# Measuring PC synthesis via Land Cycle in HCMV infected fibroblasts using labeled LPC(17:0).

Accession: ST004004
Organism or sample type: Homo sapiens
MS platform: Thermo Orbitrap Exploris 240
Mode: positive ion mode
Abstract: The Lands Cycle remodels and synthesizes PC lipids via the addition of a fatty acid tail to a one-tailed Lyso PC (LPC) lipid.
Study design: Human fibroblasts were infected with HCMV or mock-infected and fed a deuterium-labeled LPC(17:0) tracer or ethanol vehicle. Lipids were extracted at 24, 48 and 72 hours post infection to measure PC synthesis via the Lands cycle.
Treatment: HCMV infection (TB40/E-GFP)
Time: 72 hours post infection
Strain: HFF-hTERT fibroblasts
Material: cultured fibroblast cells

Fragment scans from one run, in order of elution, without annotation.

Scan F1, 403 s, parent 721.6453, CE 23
184.073 [28] | 185.077 [2] | 186.078 [2] | 380.316 [2] | 663.455 [1]
721.645 [100]

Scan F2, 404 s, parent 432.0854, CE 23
73.047 [13] | 75.044 [3] | 91.057 [8] | 149.045 [6] | 167.055 [6]
342.018 [7] | 343.016 [10] | 344.016 [25] | 359.029 [4] | 360.029 [20]
361.026 [40] | 362.026 [97] | 363.026 [3] | 432.087 [100]

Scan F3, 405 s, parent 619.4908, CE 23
619.490 [100]

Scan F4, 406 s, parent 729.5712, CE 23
184.073 [100] | 711.561 [27]

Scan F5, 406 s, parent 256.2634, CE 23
256.185 [1] | 256.263 [100]

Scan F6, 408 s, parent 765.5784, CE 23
85.101 [4] | 102.128 [100] | 103.131 [12] | 482.384 [5] | 483.388 [4]
500.394 [26] | 501.398 [23] | 608.395 [14] | 664.457 [24]

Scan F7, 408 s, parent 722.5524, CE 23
86.096 [1] | 184.073 [5] | 185.077 [1] | 186.078 [1] | 380.316 [1]
381.320 [1] | 462.797 [1] | 520.509 [1] | 551.328 [1] | 607.390 [4]
663.453 [5] | 693.011 [3] | 693.513 [2] | 722.553 [100]

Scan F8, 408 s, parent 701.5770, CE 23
102.128 [4] | 184.073 [100] | 264.268 [27] | 265.272 [26] | 491.500 [4]
502.498 [4] | 503.502 [14] | 520.509 [9] | 521.512 [36] | 683.565 [31]
701.577 [27]

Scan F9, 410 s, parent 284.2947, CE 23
284.295 [100]

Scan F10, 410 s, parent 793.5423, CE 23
184.073 [38] | 185.077 [5] | 542.490 [4] | 666.483 [42] | 725.556 [100]
726.561 [3]

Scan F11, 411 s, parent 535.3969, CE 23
202.877 [1] | 281.052 [1] | 299.061 [1] | 369.300 [1] | 391.281 [1]
397.331 [1] | 495.105 [1] | 503.106 [1] | 535.396 [100]

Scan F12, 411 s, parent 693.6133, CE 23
146.982 [2] | 184.073 [42] | 185.077 [6] | 352.284 [2] | 569.452 [5]
693.613 [100]

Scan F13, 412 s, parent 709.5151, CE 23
184.073 [100] | 185.077 [38] | 186.078 [27] | 187.081 [4] | 552.332 [4]
608.395 [15] | 664.457 [26]

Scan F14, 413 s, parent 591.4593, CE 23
591.458 [100]

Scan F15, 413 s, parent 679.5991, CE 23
115.087 [15] | 184.073 [35] | 185.077 [5] | 265.253 [3] | 361.322 [2]
378.321 [2] | 379.332 [30] | 380.315 [3] | 396.330 [1] | 397.342 [24]
415.354 [3] | 661.586 [8] | 679.597 [100]

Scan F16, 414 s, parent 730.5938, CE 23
184.073 [100]

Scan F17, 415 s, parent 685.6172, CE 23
88.112 [34] | 89.115 [6] | 102.128 [5] | 184.073 [42] | 221.084 [14]
225.043 [11] | 239.094 [14] | 299.061 [9] | 300.062 [7] | 341.018 [6]
355.070 [39] | 356.071 [35] | 357.067 [17] | 359.028 [29] | 360.029 [21]
361.026 [10] | 391.306 [5] | 429.088 [61] | 430.089 [100] | 431.087 [47]
643.436 [5] | 643.588 [24]

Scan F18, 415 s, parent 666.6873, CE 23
102.128 [21] | 127.930 [3] | 281.295 [10] | 299.306 [9] | 309.327 [7]
327.337 [9] | 496.270 [3] | 497.272 [12] | 498.275 [11] | 520.508 [3]
525.480 [5] | 542.490 [77] | 543.494 [9] | 552.333 [6] | 553.335 [34]
554.337 [61] | 565.567 [82] | 609.398 [25] | 610.400 [100] | 611.401 [4]
643.585 [4] | 649.501 [4]

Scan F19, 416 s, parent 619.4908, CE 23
619.490 [100]

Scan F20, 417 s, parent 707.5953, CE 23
184.073 [100] | 185.077 [15]

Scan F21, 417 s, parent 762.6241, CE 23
184.073 [2] | 498.378 [3] | 500.394 [1] | 577.519 [20] | 578.521 [1]
621.486 [1] | 762.624 [100]

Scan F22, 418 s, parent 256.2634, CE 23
256.184 [1] | 256.263 [100]

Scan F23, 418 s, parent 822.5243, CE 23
571.470 [7] | 695.461 [26] | 754.535 [100] | 755.538 [5]

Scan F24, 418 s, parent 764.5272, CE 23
85.101 [5] | 102.128 [100] | 339.289 [6] | 482.384 [4] | 500.394 [32]
579.525 [5] | 607.391 [14] | 623.503 [40] | 663.454 [23]

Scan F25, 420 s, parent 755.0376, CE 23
86.096 [14] | 146.982 [29] | 549.488 [13] | 550.492 [4] | 571.469 [61]
572.473 [19] | 695.462 [100] | 696.465 [40]

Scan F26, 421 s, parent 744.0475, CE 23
184.073 [100]

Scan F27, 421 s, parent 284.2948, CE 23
284.295 [100]

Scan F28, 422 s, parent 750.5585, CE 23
88.112 [100] | 184.073 [5] | 607.390 [6] | 663.453 [10]

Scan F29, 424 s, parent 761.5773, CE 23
184.073 [100] | 185.077 [30] | 186.078 [21] | 577.518 [9] | 761.575 [31]

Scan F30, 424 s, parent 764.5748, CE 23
85.101 [3] | 102.128 [76] | 184.073 [4] | 482.383 [5] | 500.394 [29]
579.526 [5] | 607.390 [9] | 623.503 [100] | 624.507 [4] | 663.453 [15]

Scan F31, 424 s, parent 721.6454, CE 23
184.073 [100] | 185.077 [14] | 721.644 [86]

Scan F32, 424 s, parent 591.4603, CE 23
591.458 [100] | 591.530 [5]

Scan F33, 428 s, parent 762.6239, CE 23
164.008 [2] | 184.073 [6] | 185.077 [2] | 186.078 [2] | 482.386 [1]
498.378 [4] | 500.395 [1] | 577.519 [13] | 578.523 [1] | 621.485 [4]
719.462 [3] | 762.624 [100]

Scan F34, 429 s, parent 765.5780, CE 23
102.128 [46] | 103.131 [7] | 184.073 [9] | 482.384 [3] | 500.394 [16]
501.397 [13] | 608.395 [5] | 623.502 [9] | 624.506 [100] | 625.511 [3]
664.456 [10]

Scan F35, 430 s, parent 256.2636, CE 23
256.186 [1] | 256.263 [100]

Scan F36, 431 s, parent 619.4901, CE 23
601.519 [1] | 619.489 [100]

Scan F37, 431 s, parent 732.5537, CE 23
184.073 [100] | 732.553 [23]

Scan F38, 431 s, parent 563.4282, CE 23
237.112 [1] | 563.427 [100]

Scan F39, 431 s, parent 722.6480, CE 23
184.073 [37] | 185.077 [8] | 186.078 [4] | 279.268 [2] | 359.258 [67]
360.262 [4] | 364.261 [23] | 581.494 [3] | 598.488 [4] | 607.391 [6]
663.453 [9] | 722.647 [100]

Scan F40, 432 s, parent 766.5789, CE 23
102.128 [26] | 103.131 [8] | 184.073 [37] | 339.290 [7] | 500.395 [5]
501.398 [8] | 502.402 [5] | 625.518 [100] | 626.520 [5] | 665.460 [6]

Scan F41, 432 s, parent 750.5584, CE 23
88.112 [100] | 184.073 [14] | 185.077 [3] | 186.078 [3] | 607.391 [6]
663.453 [12]

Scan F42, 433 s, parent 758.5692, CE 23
184.073 [100] | 758.569 [24]

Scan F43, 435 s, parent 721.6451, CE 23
146.982 [1] | 184.073 [33] | 185.077 [5] | 359.258 [2] | 380.316 [2]
597.485 [3] | 663.455 [1] | 721.644 [100]

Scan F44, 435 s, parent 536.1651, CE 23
149.045 [10] | 167.055 [9] | 221.085 [4] | 223.064 [5] | 239.095 [6]
281.051 [27] | 297.082 [4] | 299.062 [100] | 341.018 [3] | 344.976 [3]
359.029 [13] | 415.036 [41] | 503.107 [36] | 519.139 [7]

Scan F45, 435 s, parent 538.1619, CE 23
149.045 [9] | 167.055 [5] | 239.095 [4] | 281.051 [12] | 281.295 [65]
282.052 [6] | 282.279 [53] | 282.298 [12] | 283.048 [14] | 283.282 [8]
299.062 [42] | 299.306 [100] | 300.062 [22] | 300.309 [23] | 301.059 [48]
361.028 [6] | 415.036 [6] | 416.037 [5] | 417.034 [36] | 505.105 [43]
519.523 [4] | 521.140 [6]

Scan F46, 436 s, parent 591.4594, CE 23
591.459 [100]

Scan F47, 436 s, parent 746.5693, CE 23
184.073 [100] | 746.569 [24]

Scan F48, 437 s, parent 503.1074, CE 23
73.047 [5] | 91.057 [4] | 149.045 [29] | 167.055 [26] | 221.084 [8]
239.095 [13] | 281.051 [30] | 299.062 [100] | 341.018 [6] | 344.976 [13]
359.028 [23] | 415.037 [73] | 416.037 [3] | 489.415 [6] | 503.107 [18]

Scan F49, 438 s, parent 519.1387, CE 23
73.047 [5] | 91.057 [3] | 149.045 [19] | 167.055 [17] | 221.084 [5]
223.064 [7] | 239.095 [7] | 281.051 [34] | 299.062 [100] | 341.018 [4]
344.976 [11] | 359.029 [16] | 415.037 [44] | 503.108 [5]

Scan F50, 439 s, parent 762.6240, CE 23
184.073 [2] | 482.385 [1] | 498.379 [4] | 500.394 [1] | 577.518 [4]
762.624 [100]

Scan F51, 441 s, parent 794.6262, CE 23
184.073 [100] | 611.500 [11] | 653.540 [8] | 735.493 [20] | 794.627 [22]

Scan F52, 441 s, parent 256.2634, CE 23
256.046 [1] | 256.184 [1] | 256.263 [100]

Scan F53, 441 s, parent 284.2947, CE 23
284.295 [100]

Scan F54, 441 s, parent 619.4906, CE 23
619.489 [100]

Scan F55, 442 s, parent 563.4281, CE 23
237.112 [1] | 563.427 [100]

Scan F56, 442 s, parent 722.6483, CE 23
164.008 [1] | 184.073 [4] | 185.076 [1] | 186.077 [1] | 359.257 [1]
380.315 [1] | 381.319 [1] | 551.328 [2] | 598.488 [1] | 607.390 [6]
663.453 [8] | 664.457 [1] | 679.468 [4] | 722.647 [100]

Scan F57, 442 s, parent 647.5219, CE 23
647.522 [100]

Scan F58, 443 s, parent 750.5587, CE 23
88.112 [100] | 184.073 [4] | 364.261 [8] | 365.264 [11] | 366.267 [6]
385.274 [19] | 386.277 [42] | 387.280 [29] | 607.391 [7] | 609.518 [4]
663.453 [8]

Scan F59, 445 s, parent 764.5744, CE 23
85.101 [4] | 102.128 [100] | 184.073 [32] | 185.077 [10] | 186.078 [9]
482.385 [6] | 500.394 [39] | 551.330 [4] | 607.392 [10] | 663.454 [17]

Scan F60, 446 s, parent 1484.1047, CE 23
184.073 [95] | 760.584 [100] | 761.586 [6]

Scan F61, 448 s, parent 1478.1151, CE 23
184.073 [88] | 760.584 [100] | 761.589 [7]

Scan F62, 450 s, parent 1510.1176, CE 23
184.073 [100] | 760.585 [93] | 761.589 [7] | 782.566 [5]

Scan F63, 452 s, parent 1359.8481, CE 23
1359.848 [100]
